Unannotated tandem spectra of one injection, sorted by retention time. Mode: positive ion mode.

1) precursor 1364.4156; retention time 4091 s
736.6539|14.9; 812.7375|22.8; 814.4823|30.5; 953.1133|14.6; 963.8262|15.7; 1124.2443|23.6; 1171.9933|14.5; 1237.3895|18.6; 1248.2343|14.0; 1249.3317|15.0; 1277.4561|25.4; 1291.4143|23.2; 1304.8846|43.8; 1306.1440|63.2; 1308.0608|14.8; 1347.3956|100.0; 1348.4557|72.5; 1356.8507|27.8

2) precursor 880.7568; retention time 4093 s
184.0182|2.5; 467.4387|1.1; 553.5377|8.6; 579.5434|43.8; 581.5583|12.6; 605.6353|100.0; 607.5417|2.5; 820.7209|5.3; 821.6971|4.0; 862.1573|1.0; 863.5950|11.3

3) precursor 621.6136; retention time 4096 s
140.9928|34.1; 155.1564|32.0; 169.0525|39.3; 183.0745|37.9; 197.0968|34.3; 211.1319|36.4; 225.1441|38.4; 239.1801|49.0; 253.2686|23.9; 297.2331|58.7; 309.2700|56.2; 347.3345|70.9; 365.3205|100.0; 589.7545|24.6; 592.7289|34.0; 593.7193|29.7; 602.6692|32.0; 603.6110|59.3

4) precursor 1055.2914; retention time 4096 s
147.0653|45.1; 149.0445|85.8; 207.0318|36.0; 221.0839|91.4; 222.0843|21.8; 225.0424|52.6; 239.0944|19.7; 266.9985|41.0; 281.0504|100.0; 282.0509|32.9; 283.0481|26.1; 285.0091|44.2; 299.0609|45.8; 341.0168|55.3; 342.0172|23.4; 343.0156|20.4; 355.0690|33.3; 359.0277|25.7

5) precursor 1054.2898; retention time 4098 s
147.0653|26.0; 149.0444|42.2; 207.0317|22.6; 221.0838|83.3; 225.0422|33.9; 239.0943|17.3; 266.9983|23.8; 281.0502|89.9; 285.0088|22.3; 299.0606|40.5; 326.9648|10.9; 341.0168|67.0; 344.9755|10.8; 355.0687|100.0; 359.0274|30.9; 400.9835|18.7; 415.0355|30.8; 429.0880|11.0

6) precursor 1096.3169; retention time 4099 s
390.1548|21.6; 491.4039|17.4; 513.5378|21.5; 545.0957|20.9; 647.9918|17.2; 731.8895|15.4; 931.8176|14.6; 945.0102|15.3; 969.6945|17.8; 1036.6990|36.0; 1037.4233|26.0; 1038.1412|39.3; 1039.3232|27.7; 1040.1740|34.6; 1065.3019|22.3; 1066.1040|14.8; 1079.1455|85.6; 1080.1912|100.0

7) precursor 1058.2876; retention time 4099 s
147.0653|41.8; 149.0446|75.3; 221.0840|100.0; 222.0848|35.5; 223.0803|48.1; 225.0425|39.6; 281.0504|82.0; 282.0507|40.9; 283.0472|52.9; 299.0616|39.2; 341.0164|47.1; 342.0177|32.0; 343.0146|51.5; 355.0689|80.1; 356.0697|53.6; 357.0664|79.5; 359.0299|26.4; 417.0340|25.7

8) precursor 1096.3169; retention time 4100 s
389.1550|16.0; 390.2331|19.5; 490.2990|30.7; 519.5318|10.3; 553.7915|12.3; 647.6859|13.4; 648.7756|14.0; 784.6313|10.0; 865.7362|10.8; 1009.3022|14.4; 1022.9818|11.1; 1033.9167|9.7; 1036.1777|18.3; 1037.0764|11.9; 1037.9534|25.7; 1064.0442|10.2; 1078.2440|100.0; 1079.2958|43.9

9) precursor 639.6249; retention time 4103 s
173.0881|27.2; 201.0943|96.6; 202.0955|6.5; 219.1060|8.1; 243.0883|7.2; 283.3321|8.3; 298.2634|32.9; 299.2280|32.1; 338.4003|9.0; 353.3712|6.6; 354.4283|24.6; 579.4135|19.0; 581.3739|7.0; 603.5967|7.0; 604.8604|6.8; 605.7339|16.4; 621.5751|100.0; 622.5486|23.2

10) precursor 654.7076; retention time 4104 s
140.1648|54.9; 173.1798|47.0; 174.9938|56.2; 178.1382|50.4; 238.9041|51.2; 262.8596|61.9; 297.2980|100.0; 308.1304|67.6; 337.2133|60.4; 353.3589|91.5; 354.3619|94.4; 472.9580|56.9; 484.8019|64.7; 578.9728|57.1

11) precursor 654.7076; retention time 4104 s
283.3303|9.9; 297.2649|15.7; 353.2815|20.8; 461.0222|8.8; 594.4011|12.1; 595.4539|12.6; 596.7277|20.4; 597.5801|12.4; 599.4201|8.1; 605.6910|30.3; 619.6823|31.3; 622.7540|19.3; 623.7175|11.0; 624.7965|11.3; 627.6204|16.0; 636.6115|100.0; 637.5530|58.0; 645.3329|13.4

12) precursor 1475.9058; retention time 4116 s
599.6525|5.3; 601.5765|35.4; 603.6858|4.3; 849.5839|5.7; 855.4786|3.3; 857.5752|5.6; 871.5010|4.1; 872.6510|4.6; 873.6378|23.3; 875.5139|100.0; 877.6559|10.7; 881.6506|5.5; 899.0292|3.4; 899.6746|5.1; 900.6559|3.3; 901.6620|6.8; 1416.4000|3.3; 1458.4192|7.3

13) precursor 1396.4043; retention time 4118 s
829.1891|1.4; 903.3390|1.8; 977.3124|1.4; 1051.1608|3.7; 1125.2202|10.1; 1333.1713|1.5; 1346.4067|18.3; 1347.3204|100.0

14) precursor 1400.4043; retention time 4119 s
137.0446|1.4; 149.0448|4.2; 163.0602|5.3; 207.0311|4.5; 207.0677|11.6; 208.0676|3.6; 209.0650|2.8; 221.0828|2.1; 223.0627|11.9; 224.0634|4.1; 225.0429|5.3; 237.0785|100.0; 238.0788|30.4; 239.0751|24.5; 240.0755|2.8; 272.2760|1.4; 281.0510|3.3; 311.0997|2.3

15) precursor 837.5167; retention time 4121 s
305.3059|1.3; 333.3543|1.2; 339.9875|17.4; 347.4127|1.4; 349.3636|1.4; 389.3935|1.1; 445.4742|61.0; 461.9539|2.1; 463.4669|100.0; 652.6545|1.0; 654.6982|1.0; 777.6342|3.7; 778.6854|20.4; 780.8384|1.6; 818.7473|1.8; 819.8659|6.0; 820.5344|8.7

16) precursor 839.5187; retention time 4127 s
339.9876|12.4; 445.5054|31.7; 463.5305|49.2; 464.5638|26.9; 465.5411|54.3; 563.5613|9.0; 564.6575|29.2; 654.7452|12.0; 754.7250|13.9; 762.6468|22.3; 779.7772|28.7; 780.7535|100.0; 781.7321|8.3; 792.6151|32.4; 796.8212|11.1; 821.1981|9.0; 821.9565|28.1; 822.6403|27.6

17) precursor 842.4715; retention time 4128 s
184.0020|7.4; 287.2260|9.6; 313.2799|10.0; 392.3210|14.5; 476.4778|5.4; 495.5396|41.8; 521.5529|83.2; 543.5402|7.7; 569.5211|20.3; 571.5856|8.7; 575.6202|6.8; 597.6198|27.9; 625.6288|29.1; 782.7469|6.5; 807.8063|5.8; 824.0069|5.9; 824.9712|13.0; 825.7935|100.0

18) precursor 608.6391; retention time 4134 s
254.2835|14.3; 268.2991|16.5; 272.2937|11.9; 282.3146|13.1; 285.2990|8.7; 296.3302|37.3; 300.3252|100.0; 310.3457|16.2; 311.3490|8.6; 324.3618|16.4; 325.3654|9.0; 328.3564|29.9; 338.3769|11.7; 352.3926|30.4; 356.3875|70.3; 357.3915|8.7; 496.2675|24.9; 590.6656|24.4

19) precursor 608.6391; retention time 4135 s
254.2401|18.1; 255.3082|11.7; 268.3290|22.6; 269.2410|14.9; 296.3111|12.8; 300.3170|58.8; 310.3586|19.7; 325.3588|15.0; 356.4062|52.1; 357.4437|17.4; 551.4182|15.9; 552.4028|70.3; 576.8319|12.2; 577.8013|19.2; 578.6554|12.2; 589.7473|16.6; 590.7972|100.0; 591.6844|56.8

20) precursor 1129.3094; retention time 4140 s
147.0651|27.7; 149.0445|60.8; 207.0318|32.2; 221.0838|100.0; 225.0422|50.3; 266.9989|20.9; 281.0502|84.7; 282.0507|25.0; 285.0091|26.6; 299.0607|38.8; 341.0167|67.2; 342.0167|31.1; 343.0143|22.1; 355.0687|77.6; 356.0696|35.6; 357.0665|28.1; 359.0274|36.5; 415.0356|19.3

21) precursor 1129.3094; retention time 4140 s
147.0653|27.0; 149.0445|52.5; 207.0319|25.6; 221.0839|100.0; 222.0845|17.7; 225.0424|43.5; 239.0943|21.3; 266.9984|26.7; 281.0504|80.9; 282.0509|26.8; 285.0093|25.7; 299.0609|37.2; 341.0168|67.5; 342.0177|32.5; 355.0690|77.7; 356.0697|35.1; 359.0278|37.3; 415.0366|18.7

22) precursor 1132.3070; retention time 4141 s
147.0654|36.4; 149.0446|67.4; 207.0318|29.7; 221.0839|100.0; 222.0847|32.0; 223.0806|35.1; 225.0423|46.6; 281.0504|74.4; 282.0513|33.9; 283.0477|41.1; 299.0612|37.7; 341.0170|62.8; 342.0178|42.1; 343.0144|54.5; 355.0686|64.0; 356.0698|44.8; 357.0672|55.5; 566.6218|36.6

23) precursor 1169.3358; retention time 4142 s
532.5333|12.6; 544.9213|12.1; 560.5315|38.3; 561.5281|19.4; 808.8237|14.2; 1004.9603|15.3; 1052.4839|21.0; 1059.1283|12.3; 1066.2020|21.9; 1096.2371|24.3; 1108.8621|19.7; 1110.2377|58.7; 1126.4346|33.0; 1138.1644|17.5; 1151.3845|20.2; 1152.1312|100.0; 1153.0773|76.7; 1153.9186|14.3

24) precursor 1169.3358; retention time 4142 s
557.6182|14.9; 558.5528|19.2; 559.7346|15.7; 560.5680|59.8; 561.6793|17.1; 586.5571|19.3; 829.7911|21.9; 1081.1532|15.6; 1082.1084|20.2; 1093.0499|15.2; 1108.1449|22.5; 1109.1871|77.6; 1110.0784|32.4; 1111.3932|35.6; 1133.2853|23.0; 1151.2328|62.3; 1152.0223|100.0; 1152.9413|21.8

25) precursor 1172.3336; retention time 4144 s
544.5654|23.8; 563.5494|21.1; 620.8314|25.0; 800.0032|19.3; 802.0464|19.8; 848.9994|24.3; 919.9985|49.2; 947.3992|31.4; 954.0503|22.4; 976.7429|28.7; 1053.9729|20.2; 1066.5458|59.9; 1110.2888|23.7; 1112.0765|59.0; 1114.0509|36.9; 1114.8564|19.6; 1154.0576|100.0; 1155.5536|35.6

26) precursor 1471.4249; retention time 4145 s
682.2968|1.4; 829.2051|2.0; 877.6825|1.5; 879.6276|1.3; 898.6084|2.0; 904.3734|1.8; 978.4736|2.5; 1126.4990|1.4; 1199.4250|5.3; 1200.4482|4.4; 1408.4314|1.4; 1411.4934|3.0; 1419.1794|1.7; 1420.5063|5.0; 1421.7733|45.8; 1422.4801|100.0; 1453.3301|2.0; 1454.2454|1.2

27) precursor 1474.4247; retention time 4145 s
357.1291|2.3; 853.6417|3.1; 871.5676|8.9; 872.6311|3.9; 873.4930|5.1; 875.6100|3.3; 881.5077|2.4; 898.6948|2.5; 899.6073|6.9; 1129.1642|2.2; 1201.3337|2.4; 1202.7487|3.2; 1203.3912|3.5; 1414.3265|2.6; 1423.3237|7.3; 1424.6462|41.1; 1425.3580|100.0; 1456.1891|2.8

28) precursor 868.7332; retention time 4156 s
141.8493|15.8; 146.9815|100.0; 175.7970|15.3; 182.8296|18.6; 184.0729|93.8; 199.9980|15.2; 207.9978|38.2; 318.0115|14.5; 345.2973|20.3; 356.1192|15.1; 486.8102|16.3; 523.4709|83.8; 564.3231|18.3; 623.4885|22.0; 685.5902|24.9; 766.1495|17.2; 798.0435|15.3; 809.6672|23.7

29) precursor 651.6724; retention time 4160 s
266.2118|3.8; 296.2683|98.5; 322.3401|4.1; 324.3695|5.5; 350.3570|1.1; 352.3549|100.0; 353.1562|1.3; 619.7126|1.7; 621.7049|12.0; 633.5765|6.8; 634.6453|1.6

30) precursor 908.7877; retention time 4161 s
553.4995|3.7; 561.5597|8.4; 575.5921|2.3; 579.5190|40.0; 581.5382|3.4; 607.5617|5.7; 609.5550|12.4; 623.5399|4.4; 633.6573|100.0; 635.5135|2.4; 637.6177|6.0; 651.6302|2.0; 823.8340|3.3; 849.7291|5.1; 850.9393|2.7; 890.1525|3.2; 891.1712|11.7; 891.8488|26.4

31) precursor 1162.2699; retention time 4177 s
268.2997|4.6; 269.3028|3.3; 296.3308|8.5; 297.3340|7.1; 298.3372|1.7; 324.3618|8.1; 325.3654|7.7; 326.3689|2.1; 352.3932|4.1; 353.3964|4.1; 354.3997|1.2; 562.6276|4.0; 563.6317|8.1; 564.6344|5.4; 580.6380|44.5; 581.6415|100.0; 582.6445|66.4; 583.6472|12.7

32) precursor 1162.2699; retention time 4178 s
562.8985|1.0; 563.9324|1.9; 564.9820|1.1; 581.1215|77.0; 581.8263|100.0; 582.5011|74.5; 583.4454|6.9

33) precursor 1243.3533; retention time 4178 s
300.3104|3.2; 580.7800|24.2; 616.6242|3.5; 641.6455|4.6; 664.7794|100.0; 678.9204|6.5; 896.1502|3.7; 903.8821|3.0; 904.8073|3.5; 1138.8715|3.1; 1159.2732|3.1; 1170.0948|8.8; 1184.3373|10.4; 1186.8228|3.3; 1198.0697|6.3; 1201.0591|3.6; 1226.1559|12.8; 1227.1201|13.6

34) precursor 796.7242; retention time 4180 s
495.5609|21.4; 496.5405|55.2; 497.5364|42.9; 521.5797|17.4; 522.5634|56.2; 523.5684|62.6; 524.5805|40.5; 525.5515|40.2; 549.5989|26.3; 550.5767|93.6; 551.5632|100.0; 552.4620|2.8; 577.6174|4.4; 578.6220|20.2; 579.6259|27.1; 737.7529|3.2; 778.8226|4.3; 779.7948|20.2

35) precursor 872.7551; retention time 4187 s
95.0850|5.1; 109.1007|4.3; 184.0728|100.0; 203.1790|6.2; 204.1823|3.3; 523.4700|3.8; 524.4740|11.5; 525.4773|8.9; 549.4861|7.3; 550.4894|17.4; 551.4931|16.1; 573.4841|9.0; 598.4888|8.0; 599.4938|11.6; 601.5136|5.7; 603.5334|3.6; 626.5201|7.4; 627.5244|11.5

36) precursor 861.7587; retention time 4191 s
91.9240|3.0; 95.0849|8.6; 97.1004|3.6; 109.1005|4.8; 121.1009|3.9; 124.9997|5.6; 127.0591|2.8; 136.9213|2.6; 184.0727|100.0; 185.0764|20.8; 186.0766|6.7; 354.2112|2.9; 385.1109|2.9; 399.7822|3.0

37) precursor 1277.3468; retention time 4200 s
147.0650|33.9; 149.0445|60.1; 207.0316|42.8; 221.0838|94.3; 225.0421|51.0; 239.0938|23.7; 266.9984|30.8; 281.0502|100.0; 282.0501|23.4; 285.0087|29.4; 299.0606|47.8; 341.0167|68.0; 342.0177|19.1; 355.0688|75.7; 356.0698|24.3; 359.0273|36.1; 400.9832|21.0; 415.0354|17.9

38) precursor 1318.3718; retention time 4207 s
561.2814|20.8; 605.5574|20.0; 754.0228|25.2; 892.8788|19.9; 903.8691|20.8; 962.0498|22.4; 964.4050|22.0; 1117.2253|29.0; 1136.7610|20.7; 1150.6599|30.0; 1229.0691|46.1; 1246.5159|26.6; 1258.2382|46.9; 1259.2998|37.8; 1274.7972|26.4; 1281.9689|40.7; 1300.3872|93.9; 1301.2678|100.0

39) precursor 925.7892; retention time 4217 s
311.2381|4.6; 312.2338|5.1; 313.2450|4.0; 576.5776|5.6; 577.6824|20.1; 578.6218|67.5; 579.5887|100.0; 580.5805|57.0; 624.5768|7.5; 625.5748|16.9; 626.5965|17.4; 650.6057|6.3; 651.5986|13.0; 652.6021|11.9; 654.6201|4.6; 890.8461|5.1; 908.0020|19.3; 908.8516|75.0

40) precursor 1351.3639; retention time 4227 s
147.0652|35.8; 149.0444|75.4; 207.0318|42.8; 221.0838|86.0; 225.0422|63.8; 266.9978|50.3; 281.0499|100.0; 282.0513|21.2; 285.0083|37.5; 299.0605|41.3; 324.9851|15.9; 326.9641|17.8; 341.0168|48.7; 342.0167|16.5; 344.9728|16.2; 355.0683|24.4; 359.0267|23.9; 400.9823|21.8

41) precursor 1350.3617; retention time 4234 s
147.0650|40.0; 149.0443|69.4; 207.0318|43.5; 209.0105|10.7; 221.0838|90.3; 225.0423|62.9; 239.0933|16.6; 266.9981|52.2; 281.0499|100.0; 285.0087|37.3; 299.0609|43.4; 324.9856|21.1; 326.9645|30.4; 341.0166|64.2; 344.9731|23.1; 355.0690|28.7; 359.0273|30.6; 400.9836|31.6

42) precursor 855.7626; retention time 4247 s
509.6014|20.4; 510.5773|24.4; 571.5233|24.5; 572.5765|46.5; 573.5719|46.7; 574.5841|19.3; 575.6832|21.0; 577.7328|9.2; 597.5919|28.8; 598.5935|100.0; 599.6019|96.5; 600.5857|39.4; 601.5740|37.5; 626.7083|13.2; 627.6639|15.5; 796.8307|14.7; 838.0489|19.6; 838.8516|19.1

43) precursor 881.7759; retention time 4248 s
551.5294|8.4; 576.6277|7.2; 577.5453|7.6; 578.5808|6.3; 579.6463|6.0; 597.5508|51.8; 598.5440|100.0; 599.5530|58.9; 600.5475|52.3; 601.5400|20.0; 623.5623|22.0; 624.5682|71.3; 625.5592|52.5; 626.5609|30.3; 627.5427|12.7; 821.7161|4.9; 822.6793|22.1; 863.8354|9.0

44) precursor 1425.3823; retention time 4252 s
147.0651|40.2; 149.0443|60.8; 207.0312|41.2; 221.0837|100.0; 225.0422|61.8; 239.0940|23.4; 266.9980|35.2; 281.0501|94.7; 282.0509|20.8; 285.0092|28.3; 299.0606|49.7; 341.0165|85.9; 342.0166|17.2; 355.0686|56.9; 356.0706|21.4; 359.0285|30.2; 400.9820|20.6; 415.0358|20.1

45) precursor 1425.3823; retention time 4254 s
147.0652|24.9; 149.0444|56.3; 207.0319|31.0; 221.0836|95.0; 225.0423|47.9; 239.0933|16.0; 266.9986|31.2; 281.0505|100.0; 282.0507|15.9; 285.0084|22.2; 299.0593|36.0; 326.9643|17.7; 341.0168|83.0; 342.0173|19.8; 355.0694|49.2; 356.0674|16.3; 359.0271|35.4; 415.0385|22.8

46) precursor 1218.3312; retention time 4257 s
296.3305|2.8; 297.3337|2.0; 352.3930|2.5; 353.3961|2.3; 590.6586|1.2; 591.6619|2.6; 592.6655|1.7; 608.6697|44.0; 609.6723|100.0; 610.6754|68.3; 611.6789|12.7

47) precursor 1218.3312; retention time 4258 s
590.9746|1.7; 592.0102|2.1; 609.1099|96.8; 609.7945|100.0; 610.4824|51.7; 611.4818|4.2

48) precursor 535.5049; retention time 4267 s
120.9859|22.3; 123.0506|26.2; 135.0125|28.7; 136.9978|16.1; 141.1392|16.9; 149.0790|22.7; 155.0592|22.3; 205.1687|17.2; 219.1544|21.5; 225.2727|25.9; 237.2808|21.3; 263.2414|31.0; 279.2400|16.6; 281.2637|63.0; 289.2683|44.7; 295.2533|31.1; 307.3229|100.0; 517.5046|80.9

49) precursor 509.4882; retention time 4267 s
99.1123|10.2; 113.0250|19.9; 123.0636|10.8; 127.1321|12.2; 141.1278|21.9; 155.1950|16.5; 169.1344|17.6; 211.1450|12.4; 225.1968|31.3; 263.2973|23.9; 269.2734|22.7; 281.3065|70.0; 449.3588|17.7; 451.0576|100.0; 452.0331|20.2; 490.6608|19.1; 491.2630|92.1; 492.3973|24.0

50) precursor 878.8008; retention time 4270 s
549.5511|1.3; 550.5977|2.8; 551.6086|1.9; 577.7413|38.2; 578.6644|100.0; 579.5198|76.9; 580.2752|2.5; 603.6925|13.4; 604.6657|41.2; 605.5902|34.3; 606.5728|1.6; 607.5957|1.1; 632.6334|1.2; 633.6408|1.1; 860.8879|8.2; 861.8111|19.6

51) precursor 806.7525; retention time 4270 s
107.9069|2.5; 142.1218|3.0; 146.9796|3.6; 149.1936|2.9; 184.0727|100.0; 185.0764|15.8; 186.0781|2.9; 217.1211|5.5; 239.9191|2.7; 267.2643|2.7; 268.2625|4.1; 296.2950|3.5; 445.8592|2.6; 513.5752|2.4; 535.4695|6.7; 580.5510|2.4; 665.0247|3.0; 776.1354|2.8

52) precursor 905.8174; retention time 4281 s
577.5999|2.1; 578.5978|2.6; 579.7414|1.5; 601.6185|3.0; 603.6979|13.1; 604.6849|56.0; 605.6472|100.0; 606.6154|76.4; 607.7355|1.5; 621.6385|3.3; 631.6442|1.5; 632.6796|2.1; 633.6679|1.8; 634.7305|1.8; 649.6273|3.6; 870.8818|1.5; 888.0143|4.1; 888.9125|29.9

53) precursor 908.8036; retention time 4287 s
311.3535|4.8; 563.6997|81.1; 564.6508|98.6; 599.6381|4.3; 603.7057|7.7; 604.6514|5.4; 609.6723|8.8; 610.6584|13.2; 623.7256|7.7; 624.9634|9.7; 625.7283|100.0; 626.6456|63.7; 627.6262|16.6; 650.6504|5.4; 651.6870|15.2; 652.6711|19.4; 892.0494|34.6; 892.9168|60.9

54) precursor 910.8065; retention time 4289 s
109.1006|6.7; 184.0725|100.0; 185.0756|8.8; 313.2519|19.9; 314.2562|11.7; 400.6502|6.7; 457.2307|6.6; 565.8088|6.6; 579.5283|7.5; 580.5373|9.6; 604.5296|14.2; 605.5419|25.0; 606.5402|12.8; 625.5240|11.8; 626.5168|19.7; 627.5234|31.5; 628.5266|18.6; 766.4876|7.0

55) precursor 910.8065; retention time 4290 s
313.2073|6.4; 563.6084|34.4; 564.5938|100.0; 565.5828|88.0; 579.7014|7.3; 610.6030|11.8; 611.6613|12.7; 625.6040|27.8; 626.5836|51.4; 627.5846|53.7; 628.5908|16.8; 629.6055|8.2; 651.6708|11.6; 652.6008|21.5; 653.6263|26.4; 654.6896|6.5; 893.0142|22.6; 893.8718|86.1

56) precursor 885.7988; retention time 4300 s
289.2765|2.7; 313.3138|2.3; 536.7462|3.3; 537.6819|27.0; 538.6379|41.7; 564.6808|3.5; 579.6624|5.8; 601.6644|12.9; 603.6517|4.7; 611.6641|9.8; 612.6746|22.3; 625.6609|3.4; 626.6451|8.1; 627.6514|2.3; 628.6763|3.4; 629.6870|9.2; 867.9248|16.9; 868.8856|100.0

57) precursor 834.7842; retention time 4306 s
115.0392|3.5; 182.9453|3.2; 184.0726|100.0; 185.0764|14.4; 186.0763|5.9; 259.8649|3.6; 265.7167|3.3; 296.2933|21.9; 297.2962|8.2; 312.8104|3.7; 377.8936|3.7; 427.0410|3.2; 432.2405|4.0; 433.3644|3.8; 444.3834|3.4; 535.7888|4.0; 599.3961|4.4; 658.5490|4.5

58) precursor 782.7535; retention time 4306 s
104.8867|5.9; 126.0673|5.0; 126.0733|5.0; 146.9812|31.5; 149.1421|6.0; 151.0419|5.8; 184.0726|100.0; 253.1967|5.8; 329.6819|5.8; 335.8739|6.3; 427.0099|6.7; 437.9395|5.7; 509.4579|11.4; 549.5511|8.8; 599.5000|15.7; 616.0754|5.7; 651.8838|5.7

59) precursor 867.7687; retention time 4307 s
295.2775|4.3; 313.3016|18.8; 369.3393|4.7; 537.6094|100.0; 563.6157|3.7; 565.5983|5.3; 566.6482|6.2; 567.6483|5.5; 568.6682|4.0; 579.6519|4.8; 580.6642|5.4; 592.6530|4.4; 593.6697|6.9; 594.6621|7.6; 611.6558|52.9; 625.6215|18.2; 627.6337|16.7; 849.9211|7.8

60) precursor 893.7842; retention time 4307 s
313.2744|16.2; 369.3334|5.1; 563.6046|100.0; 579.6276|5.9; 591.6151|8.0; 592.6332|11.9; 593.6455|17.2; 594.6391|11.7; 605.6249|4.8; 606.6598|6.3; 607.6509|5.0; 611.6094|46.3; 619.6472|5.4; 637.6271|7.0; 651.6146|26.3; 653.6265|16.5; 875.8649|10.5; 876.8697|5.9

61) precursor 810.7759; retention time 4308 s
509.5547|8.3; 510.6123|13.7; 511.6002|15.6; 523.5369|13.4; 524.5498|6.3; 535.5723|15.4; 536.6064|49.8; 537.6078|100.0; 538.6304|14.8; 539.6297|17.1; 550.6155|9.5; 551.6417|28.0; 563.6949|10.5; 564.6212|38.7; 565.6254|51.2; 751.6088|9.1; 792.3196|6.8; 793.6323|71.9

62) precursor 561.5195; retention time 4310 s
121.0055|11.9; 122.9832|13.1; 135.0094|19.9; 136.9864|11.4; 149.0520|13.8; 151.0258|7.4; 163.0842|16.3; 177.0733|14.4; 191.0750|13.8; 205.1265|8.3; 219.1079|9.8; 237.1544|8.5; 279.2569|8.3; 289.2697|42.9; 295.2401|11.8; 307.2624|100.0; 519.6568|8.3; 543.5184|23.6

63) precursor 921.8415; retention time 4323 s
577.5968|43.7; 579.6187|24.5; 583.5862|13.4; 591.6309|15.3; 592.6779|17.6; 593.7570|25.9; 605.7126|29.3; 621.6890|14.7; 637.6559|21.1; 638.6766|16.9; 665.7933|20.0; 861.9632|21.7; 863.8495|16.2; 865.8634|100.0; 889.9756|23.9; 903.2423|19.0; 904.0286|49.3; 904.9415|17.6

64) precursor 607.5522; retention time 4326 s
135.0874|11.7; 151.1174|11.0; 247.2923|20.8; 248.2794|22.3; 249.2757|11.1; 265.2900|100.0; 266.3113|91.2; 267.2979|51.7; 268.2772|34.2; 293.3090|15.6; 294.3245|18.1; 321.3580|14.9; 322.3383|21.3; 341.3715|13.9; 342.3856|20.3; 532.6493|24.2; 551.4755|10.8; 590.7867|48.6

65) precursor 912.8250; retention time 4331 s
563.6373|40.7; 565.6690|14.5; 566.6680|40.6; 567.6660|33.1; 611.6310|3.2; 613.6611|15.7; 625.6950|2.7; 626.6389|6.6; 627.6536|10.5; 628.6590|5.9; 629.6711|7.1; 638.6906|3.2; 639.6956|9.9; 653.6595|8.6; 654.6538|6.3; 655.6627|12.0; 895.8625|100.0; 896.5377|2.5

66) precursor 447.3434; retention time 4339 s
83.1097|2.0; 85.0342|25.2; 99.0509|18.6; 141.0631|81.2; 148.9553|9.6; 167.0651|1.4; 287.3452|1.7; 289.1028|100.0; 307.1934|38.7; 429.3941|6.3; 430.3726|1.0; 431.2386|1.9

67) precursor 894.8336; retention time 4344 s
313.2729|15.2; 369.3392|4.4; 563.6509|3.5; 565.6396|100.0; 592.6503|5.5; 593.6418|11.1; 594.6260|8.2; 595.6670|4.8; 607.6703|6.2; 608.6508|4.1; 611.5829|29.0; 621.6423|4.1; 625.5754|8.2; 627.6274|8.1; 639.6314|26.9; 653.6391|10.5; 655.6293|10.9; 877.8667|7.8

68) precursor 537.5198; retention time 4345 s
99.0387|14.1; 113.0781|15.7; 123.0555|11.5; 127.1156|16.2; 137.1028|6.6; 141.0641|22.7; 155.1312|27.1; 165.0967|7.4; 169.1465|22.6; 183.2206|9.3; 221.2809|5.8; 225.1424|40.6; 239.1848|19.6; 263.2405|34.0; 281.2995|100.0; 297.3075|49.6; 309.3450|8.3; 519.5446|7.1

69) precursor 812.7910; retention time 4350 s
101.8531|6.4; 143.8609|6.9; 184.0726|100.0; 205.1349|6.2; 624.9661|8.0; 635.1039|6.3; 696.4612|6.9; 790.0153|7.5

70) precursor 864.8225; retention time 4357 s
537.5914|5.5; 538.6153|6.7; 551.5973|11.4; 563.6130|33.8; 564.6565|32.9; 565.6078|77.1; 566.5537|16.2; 567.6306|15.0; 577.6677|36.8; 578.6169|4.9; 579.6281|18.2; 589.5811|7.4; 590.6884|37.7; 591.6555|100.0; 593.7231|13.0; 605.7402|7.3; 846.9185|9.6; 847.8414|50.7

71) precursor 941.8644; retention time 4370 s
564.7279|4.2; 591.7166|17.9; 592.6924|32.7; 594.7160|7.7; 595.6985|11.9; 596.7344|8.1; 614.6900|3.8; 640.6913|3.6; 641.6919|5.4; 642.7012|11.5; 654.6646|4.3; 656.6589|3.7; 657.7010|6.1; 659.6915|4.3; 668.7351|4.2; 685.7322|6.5; 924.2544|20.0; 924.9771|100.0

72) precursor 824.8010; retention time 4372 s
109.1006|9.7; 124.1284|8.0; 161.8927|6.8; 175.1102|10.7; 184.0727|76.0; 191.9207|6.4; 298.2480|6.3; 301.1895|6.2; 320.3032|6.3; 347.4131|6.6; 378.6920|6.7; 388.6660|7.1; 523.4687|14.6; 535.6760|6.1; 551.5015|100.0; 565.5156|7.3; 579.5367|10.4; 594.3186|6.2

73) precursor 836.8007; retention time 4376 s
95.0860|6.8; 146.9824|5.9; 148.8326|5.8; 162.1076|6.1; 177.9459|5.6; 184.0727|100.0; 185.0755|6.9; 208.0883|6.1; 243.8140|5.6; 250.2740|6.5; 264.8700|5.6; 465.0117|6.4; 537.4863|16.8; 549.4847|8.9; 551.4998|13.3; 563.5021|41.2; 565.5168|11.9; 577.5221|14.1

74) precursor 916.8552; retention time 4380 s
563.5892|11.7; 565.5897|5.3; 566.6112|12.7; 567.5848|10.3; 589.5730|27.6; 594.6416|6.5; 603.6436|8.1; 615.5815|6.3; 617.6085|86.8; 631.6129|11.2; 642.6079|4.9; 643.6332|17.1; 645.5801|15.9; 659.6573|4.7; 884.9987|4.7; 898.2090|6.9; 899.1801|34.7; 899.8759|100.0

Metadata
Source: Homo sapiens
Acquired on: LTQ Orbitrap Velos
This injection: time: 0 hours; material: Calu-3 2B4 cells; treatment: MERS-CoV delta35 mutant infection; method: lipidomics, positive mode
Study: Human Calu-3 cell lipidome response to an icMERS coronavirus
